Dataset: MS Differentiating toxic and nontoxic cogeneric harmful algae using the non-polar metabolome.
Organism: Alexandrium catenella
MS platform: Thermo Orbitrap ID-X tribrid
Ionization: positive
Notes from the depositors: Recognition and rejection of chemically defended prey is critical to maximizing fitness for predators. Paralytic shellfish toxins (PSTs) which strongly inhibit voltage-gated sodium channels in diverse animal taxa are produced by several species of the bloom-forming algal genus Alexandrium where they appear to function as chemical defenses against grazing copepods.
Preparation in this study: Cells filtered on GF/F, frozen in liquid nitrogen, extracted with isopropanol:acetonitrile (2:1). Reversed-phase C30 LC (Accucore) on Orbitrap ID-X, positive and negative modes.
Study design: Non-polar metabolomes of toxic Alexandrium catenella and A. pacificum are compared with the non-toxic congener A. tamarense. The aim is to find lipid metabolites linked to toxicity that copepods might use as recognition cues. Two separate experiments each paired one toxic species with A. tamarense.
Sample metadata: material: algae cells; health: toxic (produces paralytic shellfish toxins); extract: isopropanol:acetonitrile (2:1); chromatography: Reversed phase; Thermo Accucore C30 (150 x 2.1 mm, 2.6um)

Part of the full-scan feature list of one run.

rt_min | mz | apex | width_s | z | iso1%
3.37 | 865.578 | 1.5e6 | 4 | 1 | 49
3.37 | 928.599 | 1.3e6 | 5 | 1 | 58
3.37 | 824.646 | 6.9e5 | 3 | 1 | 47
3.39 | 874.619 | 4.2e6 | 4 | 1 | 56
3.39 | 798.588 | 4.0e6 | 4 | 1 | 51
3.39 | 811.497 | 1.2e6 | 4 | 1 | 48
3.39 | 778.538 | 3.8e5 | 3 | 1 | 63
3.40 | 470.504 | 2.6e6 | 4 | 1 | 31
3.40 | 441.453 | 2.6e6 | 6 | 1 | 30
3.40 | 954.615 | 1.6e6 | 5 | 1 | 52
3.40 | 562.504 | 1.5e6 | 4 | 1 | 39
3.40 | 539.428 | 8.4e5 | 4 | 1 | 44
3.40 | 746.534 | 8.4e5 | 4 | 1 | 49
3.40 | 604.551 | 6.5e5 | 3 | 1 | 44
3.41 | 419.397 | 4.4e6 | 6 | 1 | 31
3.41 | 442.473 | 3.0e6 | 6 | 1 | 33
3.41 | 1212.213 | 2.9e6 | 4 | 1 | 79
3.41 | 880.928 | 1.8e6 | 4 | 1 | 52
3.41 | 754.583 | 6.0e5 | 4 | 1 | 46
3.41 | 512.551 | 5.5e5 | 4 | 1 | 47
3.41 | 485.516 | 5.1e5 | 4 | - | -
3.41 | 894.944 | 5.1e5 | 4 | 1 | 55
3.41 | 1190.231 | 3.9e5 | 3 | 1 | 93
3.42 | 854.584 | 3.9e6 | 4 | 1 | 48
3.42 | 859.539 | 1.2e6 | 3 | 1 | 33
3.42 | 977.839 | 6.4e5 | 3 | 1 | 61
3.42 | 581.431 | 4.4e5 | 2 | - | -
3.42 | 834.573 | 3.9e5 | 4 | 1 | 53
3.43 | 748.572 | 1.6e6 | 6 | 1 | 51
3.43 | 787.693 | 1.1e6 | 7 | - | -
3.43 | 770.614 | 3.7e6 | 4 | 1 | 48
3.43 | 455.468 | 6.1e5 | 6 | 1 | 32
3.43 | 576.484 | 6.1e5 | 4 | 1 | 33
3.44 | 1256.736 | 5.0e5 | 4 | 1 | 72
3.45 | 788.696 | 5.8e5 | 7 | - | -
3.45 | 641.546 | 4.8e5 | 5 | 1 | 50
3.45 | 537.591 | 4.0e5 | 3 | - | -
3.46 | 956.638 | 2.0e6 | 3 | 1 | 70
3.46 | 871.533 | 1.1e6 | 2 | 1 | 57
3.46 | 780.620 | 1.0e6 | 3 | 1 | 48
3.46 | 857.625 | 9.6e5 | 4 | 1 | 62
3.46 | 670.504 | 7.0e5 | 3 | 1 | 35
3.46 | 800.567 | 4.3e5 | 4 | 2 | 132
3.46 | 478.389 | 4.0e5 | 4 | 1 | 39
3.47 | 764.604 | 2.0e6 | 4 | 1 | 62
3.47 | 811.461 | 6.2e5 | 4 | 1 | 34
3.47 | 626.536 | 5.6e5 | 4 | 1 | 34
3.47 | 642.473 | 4.9e5 | 4 | 1 | 48
3.47 | 655.433 | 4.3e5 | 4 | 1 | 53
3.47 | 392.288 | 4.0e5 | 13 | - | -
3.48 | 866.578 | 3.8e6 | 4 | 1 | 56
3.48 | 824.604 | 2.6e6 | 3 | 1 | 51
3.48 | 626.478 | 2.3e6 | 3 | 1 | 44
3.48 | 789.479 | 2.2e6 | 7 | - | -
3.48 | 780.599 | 1.7e6 | 3 | 1 | 42
3.48 | 894.609 | 8.6e5 | 3 | 1 | 55
3.48 | 760.573 | 8.5e5 | 3 | 1 | 60
3.48 | 832.557 | 4.3e5 | 7 | 1 | 60
3.48 | 605.478 | 3.9e5 | 3 | - | -
3.48 | 686.557 | 3.8e5 | 4 | 1 | 62
3.49 | 724.572 | 3.4e6 | 4 | 1 | 45
3.49 | 938.672 | 1.2e6 | 6 | 1 | 47
3.49 | 654.509 | 4.9e5 | 4 | 1 | 46
3.49 | 598.504 | 4.0e5 | 3 | - | -
3.50 | 678.509 | 3.8e6 | 3 | 1 | 43
3.50 | 1585.068 | 2.2e6 | 4 | 1 | 106
3.50 | 1551.015 | 1.6e6 | 3 | 1 | 108
3.50 | 787.523 | 1.6e6 | 4 | 1 | 31
3.50 | 812.556 | 1.5e6 | 6 | 1 | 50
3.50 | 690.530 | 7.5e5 | 4 | 1 | 38
3.50 | 854.602 | 5.1e5 | 4 | 1 | 67
3.50 | 633.452 | 4.7e5 | 3 | 1 | 41
3.50 | 684.552 | 4.5e5 | 3 | - | -
3.50 | 912.587 | 4.1e5 | 4 | - | -
3.50 | 1685.601 | 4.1e5 | 4 | 1 | 90
3.50 | 879.594 | 4.0e5 | 4 | 1 | 67
3.51 | 1685.099 | 1.3e6 | 4 | 1 | 120
3.51 | 1568.041 | 1.1e6 | 4 | 1 | 68
3.51 | 1585.569 | 9.3e5 | 3 | 2 | 248
3.51 | 1651.045 | 8.0e5 | 3 | 1 | 67
3.51 | 624.462 | 6.6e5 | 4 | 1 | 39
3.51 | 1635.083 | 6.3e5 | 3 | 2 | 128
3.51 | 1668.072 | 5.9e5 | 4 | 1 | 96
3.51 | 889.511 | 5.8e5 | 7 | 1 | 56
3.52 | 794.578 | 1.4e6 | 4 | 1 | 64
3.52 | 1210.813 | 6.1e5 | 3 | 1 | 83
3.53 | 698.557 | 2.0e6 | 4 | 1 | 35
3.53 | 790.483 | 9.9e5 | 6 | 1 | 26
3.53 | 1292.874 | 4.6e5 | 4 | 1 | 69
3.54 | 710.557 | 1.3e6 | 3 | 1 | 53
3.54 | 792.562 | 6.8e5 | 4 | - | -
3.54 | 952.687 | 4.5e5 | 6 | 1 | 60
3.54 | 828.656 | 1.0e6 | 3 | 1 | 53
3.54 | 874.619 | 8.3e5 | 3 | 1 | 69
3.54 | 716.546 | 4.8e5 | 4 | 1 | 54
3.55 | 930.615 | 1.1e6 | 4 | 1 | 53
3.55 | 812.604 | 7.6e5 | 4 | - | -
3.56 | 810.541 | 4.0e6 | 4 | 1 | 53
3.56 | 768.546 | 8.6e5 | 3 | - | -
3.57 | 1099.639 | 1.5e6 | 4 | 1 | 86
3.58 | 639.494 | 2.8e6 | 4 | 1 | 42
3.58 | 793.558 | 2.6e6 | 4 | 1 | 44
3.58 | 656.521 | 1.5e6 | 4 | 1 | 45
3.58 | 736.593 | 1.1e6 | 3 | 1 | 41
3.58 | 173.449 | 1.0e6 | 4 | - | -
3.58 | 762.528 | 7.0e5 | 3 | - | -
3.58 | 770.593 | 6.7e5 | 3 | 1 | 48
3.58 | 808.049 | 6.6e5 | 4 | - | -
3.58 | 821.270 | 6.4e5 | 5 | - | -
3.58 | 560.525 | 5.1e5 | 3 | - | -
3.58 | 809.038 | 4.1e5 | 3 | - | -
3.59 | 956.630 | 1.4e6 | 3 | 1 | 55
3.59 | 173.448 | 8.9e5 | 6 | - | -
3.59 | 842.578 | 6.6e5 | 4 | 1 | 50
3.59 | 518.478 | 6.4e5 | 4 | - | -
3.59 | 813.608 | 5.2e5 | 6 | - | -
3.60 | 490.447 | 3.1e6 | 4 | 1 | 34
3.60 | 686.557 | 5.8e5 | 3 | - | -
3.60 | 928.591 | 4.0e5 | 3 | - | -
3.61 | 867.594 | 1.8e6 | 3 | 1 | 39
3.61 | 905.515 | 1.1e6 | 4 | 1 | 37
3.61 | 623.503 | 8.8e5 | 4 | 1 | 55
3.61 | 883.533 | 8.0e5 | 5 | 1 | 77
3.62 | 626.478 | 2.0e6 | 4 | 1 | 55
3.62 | 796.570 | 5.1e5 | 3 | 1 | 55
3.62 | 338.342 | 4.5e5 | 9 | - | -
3.62 | 700.551 | 4.4e5 | 3 | - | -
3.63 | 1635.093 | 5.3e5 | 3 | 1 | 106
3.64 | 747.502 | 2.0e6 | 4 | 1 | 51
3.64 | 770.578 | 5.2e5 | 4 | 1 | 49
3.64 | 1168.775 | 4.4e5 | 3 | 1 | 65
3.65 | 531.408 | 3.0e6 | 4 | 1 | 35
3.65 | 576.466 | 2.0e6 | 4 | 1 | 39
3.65 | 1256.897 | 1.8e6 | 4 | 1 | 75
3.65 | 618.513 | 1.3e6 | 4 | 1 | 36
3.65 | 1495.084 | 1.3e6 | 3 | 1 | 90
3.65 | 748.549 | 1.0e6 | 4 | 1 | 54
3.65 | 632.528 | 9.1e5 | 4 | 1 | 33
3.65 | 662.477 | 3.8e5 | 9 | 1 | 40
3.65 | 907.558 | 3.8e5 | 3 | 1 | 65
3.65 | 553.390 | 1.1e6 | 3 | 1 | 24
3.65 | 1036.618 | 6.5e5 | 3 | 1 | 51
3.66 | 657.449 | 2.7e6 | 3 | 1 | 34
3.66 | 698.499 | 1.3e6 | 4 | 1 | 61
3.66 | 726.531 | 1.2e6 | 4 | 1 | 56
3.66 | 768.578 | 1.2e6 | 4 | 1 | 44
3.66 | 423.431 | 8.0e5 | 8 | 1 | 34
3.66 | 429.373 | 5.1e5 | 4 | - | -
3.66 | 392.288 | 4.8e5 | 12 | - | -
3.67 | 680.525 | 1.8e6 | 4 | 1 | 59
3.67 | 1232.736 | 8.7e5 | 5 | 1 | 55
3.67 | 966.682 | 7.9e5 | 4 | 1 | 62
3.67 | 892.594 | 5.3e5 | 3 | 1 | 56
3.67 | 886.571 | 4.7e5 | 4 | 1 | 54
3.68 | 740.604 | 7.1e5 | 4 | 1 | 61
3.68 | 726.588 | 4.2e5 | 4 | 1 | 46
3.70 | 1066.813 | 1.0e6 | 4 | 1 | 68
3.70 | 956.631 | 8.1e5 | 4 | - | -
3.70 | 411.431 | 7.6e5 | 4 | 1 | 25
3.70 | 692.567 | 7.3e5 | 4 | 1 | 47
3.70 | 659.467 | 5.4e5 | 4 | 1 | 48
3.70 | 498.536 | 4.0e5 | 4 | - | -
3.71 | 703.505 | 1.4e6 | 6 | 1 | 44
3.71 | 697.423 | 8.6e5 | 4 | 1 | 41
3.71 | 416.373 | 6.4e5 | 9 | - | -
3.71 | 492.405 | 5.7e5 | 7 | 1 | 38
3.71 | 640.588 | 4.1e5 | 4 | 1 | 46
3.71 | 611.536 | 4.0e5 | 4 | - | -
3.72 | 821.589 | 1.4e6 | 4 | 1 | 50
3.72 | 391.284 | 1.4e6 | 24 | - | -
3.72 | 436.342 | 1.3e6 | 10 | - | -
3.72 | 478.389 | 1.1e6 | 7 | 1 | 35
3.72 | 1339.908 | 9.9e5 | 4 | 1 | 93
3.72 | 810.540 | 9.1e5 | 4 | 1 | 37
3.72 | 882.646 | 3.8e5 | 4 | 1 | 57
3.73 | 1144.699 | 1.9e6 | 4 | 1 | 67
3.73 | 807.573 | 6.2e5 | 6 | 1 | 52
3.73 | 413.266 | 4.7e5 | 10 | - | -
3.75 | 766.547 | 8.9e5 | 6 | 1 | 46
3.75 | 924.693 | 5.6e5 | 5 | 1 | 68
3.75 | 771.502 | 5.5e5 | 4 | 1 | 47
3.75 | 437.346 | 4.5e5 | 9 | - | -
3.76 | 717.526 | 1.1e6 | 4 | 1 | 42
3.77 | 798.588 | 1.5e6 | 7 | 1 | 49
3.77 | 698.568 | 4.5e5 | 4 | 1 | 40
3.77 | 937.586 | 4.1e6 | 3 | 1 | 54
3.77 | 670.537 | 3.5e6 | 6 | 1 | 43
3.77 | 792.563 | 2.3e6 | 7 | 1 | 51
3.77 | 797.518 | 1.8e6 | 3 | 1 | 38
3.77 | 675.492 | 1.3e6 | 4 | - | -
3.77 | 858.645 | 1.2e6 | 10 | 1 | 52
3.77 | 633.449 | 6.1e5 | 2 | 1 | 41
3.77 | 656.525 | 4.9e5 | 2 | 1 | 32
3.77 | 942.703 | 3.9e5 | 3 | 1 | 78
3.77 | 1044.668 | 3.9e5 | 3 | 1 | 64
3.78 | 842.650 | 6.7e5 | 2 | - | -
3.78 | 956.638 | 5.4e5 | 3 | 1 | 70
3.78 | 606.531 | 4.6e5 | 2 | - | -
3.78 | 960.662 | 4.4e5 | 3 | - | -
3.78 | 636.520 | 4.0e5 | 4 | 1 | 35
3.78 | 445.368 | 3.9e5 | 3 | 1 | 41
3.79 | 628.494 | 2.7e6 | 3 | 1 | 41
3.79 | 611.536 | 1.1e6 | 5 | 1 | 38
3.79 | 712.572 | 5.3e5 | 2 | 1 | 36
3.80 | 890.573 | 5.1e5 | 2 | - | -
3.80 | 655.517 | 4.7e5 | 4 | - | -
3.80 | 838.559 | 4.7e5 | 5 | - | -
3.81 | 576.462 | 2.2e6 | 6 | 1 | 59
3.82 | 809.588 | 3.1e6 | 5 | 1 | 51
3.82 | 795.574 | 2.6e6 | 6 | 1 | 37
3.82 | 881.610 | 1.4e6 | 4 | 1 | 48
3.82 | 1070.683 | 1.1e6 | 4 | - | -
3.82 | 564.619 | 1.1e6 | 6 | 1 | 34
3.83 | 739.532 | 9.3e5 | 4 | - | -
3.83 | 1625.191 | 7.4e5 | 5 | - | -
3.83 | 200.277 | 4.7e5 | 5 | - | -
3.84 | 795.191 | 6.7e5 | 6 | - | -
3.84 | 200.276 | 5.3e5 | 6 | - | -
3.85 | 794.203 | 1.6e6 | 4 | - | -
3.85 | 807.083 | 1.6e6 | 4 | - | -
3.85 | 808.098 | 9.9e5 | 4 | - | -
3.85 | 922.677 | 8.8e5 | 5 | - | -
3.86 | 173.448 | 2.4e6 | 4 | - | -
3.86 | 738.528 | 1.8e6 | 5 | - | -
3.86 | 652.478 | 1.1e6 | 6 | - | -
3.86 | 1850.498 | 6.1e5 | 7 | - | -
3.87 | 1622.181 | 3.6e6 | 6 | 1 | 115
3.87 | 692.531 | 1.3e6 | 5 | 1 | 39
3.87 | 772.572 | 9.2e5 | 5 | - | -
3.87 | 1500.169 | 7.8e5 | 4 | 1 | 112
3.87 | 1223.888 | 5.5e5 | 3 | - | -
3.88 | 575.503 | 8.9e5 | 4 | - | -
3.88 | 1612.194 | 7.6e5 | 6 | - | -
3.88 | 747.517 | 5.8e5 | 4 | - | -
3.88 | 1481.069 | 2.2e6 | 4 | 1 | 83
3.89 | 928.636 | 2.6e6 | 4 | 1 | 66
3.89 | 840.635 | 2.4e6 | 4 | 1 | 43
3.89 | 446.420 | 1.0e6 | 4 | - | -
3.89 | 945.662 | 5.7e5 | 3 | - | -
3.89 | 681.472 | 3.8e5 | 4 | - | -
3.90 | 768.578 | 2.5e6 | 3 | 1 | 55
3.90 | 726.531 | 2.1e6 | 4 | 1 | 73
3.90 | 728.567 | 1.6e6 | 4 | 1 | 51
3.90 | 429.394 | 7.4e5 | 3 | - | -
3.90 | 890.573 | 6.4e5 | 3 | - | -
3.90 | 891.576 | 6.3e5 | 2 | - | -
3.91 | 726.588 | 2.4e6 | 4 | 1 | 45
3.91 | 573.488 | 1.5e6 | 4 | - | -
3.91 | 745.502 | 9.7e5 | 4 | 1 | 29
3.91 | 782.593 | 8.3e5 | 3 | 1 | 67
3.91 | 552.462 | 8.1e5 | 4 | - | -
3.91 | 1484.065 | 5.5e5 | 3 | - | -
3.91 | 474.452 | 4.8e5 | 3 | - | -
3.92 | 767.484 | 5.6e5 | 4 | - | -
3.93 | 706.541 | 1.5e6 | 4 | 1 | 52
3.93 | 683.465 | 1.2e6 | 3 | 1 | 53
3.94 | 814.583 | 1.1e6 | 6 | 2 | 110
3.94 | 858.645 | 5.1e5 | 6 | 1 | 51
3.94 | 768.562 | 5.1e5 | 5 | 1 | 30
3.94 | 553.466 | 4.1e5 | 3 | - | -
3.95 | 712.572 | 1.8e6 | 4 | 1 | 45
3.95 | 816.635 | 4.8e5 | 4 | 1 | 76
3.96 | 698.568 | 1.1e6 | 3 | 1 | 34
3.96 | 862.604 | 6.6e5 | 4 | 1 | 53
3.96 | 1096.699 | 4.5e5 | 5 | 1 | 65
3.97 | 806.569 | 2.8e6 | 4 | 1 | 50
3.97 | 952.666 | 2.4e6 | 4 | 1 | 74
3.97 | 839.528 | 2.0e6 | 4 | 1 | 45
3.97 | 471.404 | 1.7e6 | 4 | 1 | 31
3.97 | 987.601 | 1.2e6 | 4 | 1 | 61
3.97 | 675.492 | 9.7e5 | 5 | 1 | 48
3.97 | 493.386 | 8.9e5 | 4 | 1 | 27
3.97 | 558.509 | 7.4e5 | 4 | 1 | 33
3.98 | 516.462 | 3.6e6 | 4 | 1 | 33
3.98 | 488.431 | 1.5e6 | 4 | 1 | 29
3.98 | 861.510 | 4.4e5 | 4 | - | -
3.99 | 832.585 | 3.0e6 | 5 | 1 | 59
3.99 | 752.567 | 1.7e6 | 4 | 1 | 46
3.99 | 895.844 | 8.6e5 | 3 | 1 | 65
3.99 | 564.619 | 4.5e5 | 5 | 1 | 40
3.99 | 822.609 | 4.3e5 | 4 | 1 | 46
3.99 | 917.826 | 4.1e5 | 3 | 1 | 53
3.99 | 798.646 | 3.8e5 | 4 | 1 | 64
4.00 | 799.533 | 1.7e6 | 4 | 1 | 45
4.00 | 562.504 | 8.8e5 | 4 | 1 | 38
4.00 | 522.597 | 5.7e5 | 4 | 1 | 27
4.00 | 734.542 | 4.8e5 | 4 | 1 | 46
4.00 | 540.583 | 4.8e5 | 5 | 1 | 34
4.00 | 953.563 | 3.9e5 | 7 | - | -
4.00 | 714.507 | 3.8e5 | 4 | 1 | 59
4.00 | 470.504 | 4.1e6 | 6 | 1 | 34
4.00 | 469.484 | 2.0e6 | 6 | 1 | 29
4.00 | 936.991 | 2.0e6 | 4 | 1 | 72
4.00 | 498.536 | 1.7e6 | 5 | 1 | 32
4.00 | 951.006 | 6.9e5 | 4 | 1 | 59
4.00 | 483.500 | 6.8e5 | 6 | - | -
4.00 | 786.588 | 5.9e5 | 6 | 1 | 55
4.00 | 1274.325 | 4.6e5 | 3 | 1 | 86
4.01 | 871.868 | 2.4e6 | 3 | 1 | 43
4.01 | 941.527 | 1.8e6 | 4 | 1 | 66
4.01 | 815.724 | 1.2e6 | 8 | - | -
4.01 | 1296.307 | 9.3e5 | 3 | 1 | 93
4.01 | 1365.966 | 7.1e5 | 4 | 1 | 125
4.02 | 447.428 | 2.9e6 | 5 | 1 | 31
4.02 | 860.588 | 1.6e6 | 4 | 1 | 60
4.02 | 654.509 | 9.6e5 | 4 | 1 | 38
4.02 | 625.551 | 7.5e5 | 7 | 1 | 42
4.02 | 882.615 | 7.3e5 | 4 | 1 | 43
4.02 | 1057.888 | 3.9e5 | 4 | 1 | 56
4.03 | 754.583 | 2.1e6 | 4 | 1 | 51
4.03 | 578.478 | 1.9e6 | 4 | 1 | 38
4.03 | 1007.872 | 7.3e5 | 4 | 1 | 72
4.04 | 628.494 | 1.7e6 | 5 | 1 | 50
4.04 | 583.433 | 1.0e6 | 4 | 1 | 35
4.04 | 744.562 | 1.0e6 | 4 | 1 | 60
4.04 | 816.727 | 6.4e5 | 8 | - | -
4.04 | 749.518 | 5.9e5 | 4 | 1 | 40
4.04 | 852.550 | 3.7e5 | 3 | - | -
4.05 | 809.589 | 3.6e6 | 4 | 1 | 49
4.05 | 633.449 | 7.5e5 | 4 | 1 | 39
4.05 | 776.565 | 4.4e5 | 4 | 1 | 37
4.05 | 808.651 | 3.9e5 | 3 | 1 | 72
4.06 | 760.557 | 1.1e6 | 5 | 1 | 42
4.06 | 908.630 | 8.4e5 | 4 | 1 | 67
4.06 | 852.635 | 6.6e5 | 5 | 1 | 62
4.07 | 413.266 | 4.0e5 | 6 | - | -
4.08 | 944.719 | 6.7e5 | 4 | 1 | 60
4.08 | 1222.849 | 6.6e5 | 3 | 1 | 82
4.08 | 654.567 | 5.7e5 | 6 | 1 | 44
4.08 | 878.566 | 4.1e5 | 5 | 1 | 45
4.09 | 1194.818 | 1.1e6 | 4 | 1 | 79
4.10 | 752.604 | 1.8e6 | 4 | 1 | 61
4.10 | 817.511 | 1.3e6 | 4 | 1 | 49
4.10 | 676.491 | 5.5e5 | 5 | 1 | 43
4.11 | 588.499 | 2.6e6 | 4 | 1 | 43
4.11 | 570.488 | 1.1e6 | 4 | 1 | 40
4.11 | 448.451 | 9.2e5 | 4 | 1 | 37
4.11 | 694.496 | 8.4e5 | 4 | 1 | 44
4.11 | 839.493 | 5.9e5 | 5 | 1 | 47
4.11 | 655.526 | 4.2e5 | 5 | 1 | 43
4.11 | 904.581 | 4.2e5 | 5 | 1 | 57
4.11 | 840.586 | 4.1e5 | 4 | 1 | 59
4.11 | 786.573 | 3.9e5 | 5 | 1 | 49
4.11 | 652.449 | 3.8e5 | 3 | 1 | 37
4.11 | 708.512 | 7.2e5 | 4 | 1 | 44
4.11 | 610.481 | 5.8e5 | 4 | 1 | 47
4.11 | 672.552 | 3.7e5 | 5 | 1 | 40
4.12 | 451.462 | 1.2e6 | 4 | 1 | 33
4.12 | 538.567 | 6.7e5 | 4 | 1 | 40
4.12 | 731.536 | 5.5e5 | 6 | 1 | 58
4.13 | 709.480 | 4.2e6 | 5 | 1 | 51
4.13 | 1130.821 | 6.4e5 | 5 | 1 | 80
4.13 | 552.583 | 4.0e5 | 4 | 1 | 39
4.14 | 794.578 | 2.1e6 | 4 | - | -
4.14 | 780.562 | 1.5e6 | 3 | 1 | 58
4.15 | 566.478 | 1.2e6 | 6 | 1 | 38
4.15 | 799.533 | 8.4e5 | 4 | 1 | 38
4.16 | 838.571 | 1.4e6 | 5 | 1 | 53
4.16 | 949.569 | 3.8e5 | 4 | 1 | 62
4.17 | 814.619 | 7.2e5 | 6 | 1 | 56
4.18 | 800.528 | 1.9e6 | 4 | 1 | 54
4.18 | 778.547 | 1.0e6 | 4 | 1 | 47
4.18 | 667.526 | 9.6e5 | 5 | 1 | 37
4.18 | 684.552 | 7.1e5 | 6 | 1 | 42
4.18 | 864.586 | 6.6e5 | 4 | 1 | 60
4.18 | 754.631 | 4.0e5 | 5 | 1 | 39
4.18 | 891.563 | 3.7e5 | 5 | 1 | 74
4.19 | 689.508 | 3.5e6 | 5 | 1 | 43
4.19 | 712.584 | 2.6e6 | 5 | 1 | 42
4.19 | 790.538 | 2.0e6 | 4 | 1 | 50
4.19 | 930.645 | 1.6e6 | 4 | 1 | 57
4.19 | 764.625 | 4.6e5 | 4 | 1 | 54
4.20 | 1000.723 | 1.6e6 | 4 | 1 | 65
4.20 | 958.677 | 1.6e6 | 4 | 1 | 66
4.20 | 526.567 | 1.2e6 | 5 | 1 | 41
4.20 | 1014.739 | 9.5e5 | 4 | 1 | 71
4.21 | 425.447 | 4.1e6 | 5 | 1 | 30
4.21 | 512.551 | 2.0e6 | 5 | 1 | 35
4.21 | 935.601 | 5.3e5 | 4 | 1 | 63
4.22 | 788.565 | 1.4e6 | 4 | 1 | 49
4.22 | 820.594 | 6.6e5 | 4 | 1 | 66
4.22 | 934.646 | 5.4e5 | 4 | 1 | 53
4.22 | 748.572 | 4.1e5 | 4 | 1 | 69
4.23 | 1134.839 | 4.0e5 | 5 | 1 | 78
4.23 | 764.544 | 1.3e6 | 4 | 1 | 43
4.24 | 630.509 | 5.0e5 | 6 | - | -
4.26 | 802.619 | 1.3e6 | 4 | 1 | 56
4.26 | 518.478 | 6.0e5 | 4 | 1 | 42
4.27 | 604.494 | 3.9e6 | 4 | 1 | 35
4.27 | 1094.844 | 2.6e6 | 4 | 1 | 69
4.27 | 609.449 | 1.8e6 | 4 | 1 | 41
4.27 | 784.630 | 1.1e6 | 4 | 1 | 45
4.27 | 714.588 | 8.1e5 | 6 | 1 | 50
4.27 | 632.525 | 6.5e5 | 5 | 1 | 40
4.28 | 708.556 | 3.8e6 | 4 | 1 | 49
4.28 | 775.533 | 2.8e6 | 4 | 1 | 49
4.28 | 798.609 | 6.6e5 | 3 | 1 | 45
4.28 | 919.558 | 4.6e5 | 5 | 1 | 73
4.29 | 554.478 | 6.5e5 | 4 | 1 | 41
4.29 | 405.213 | 5.7e5 | 53 | - | -
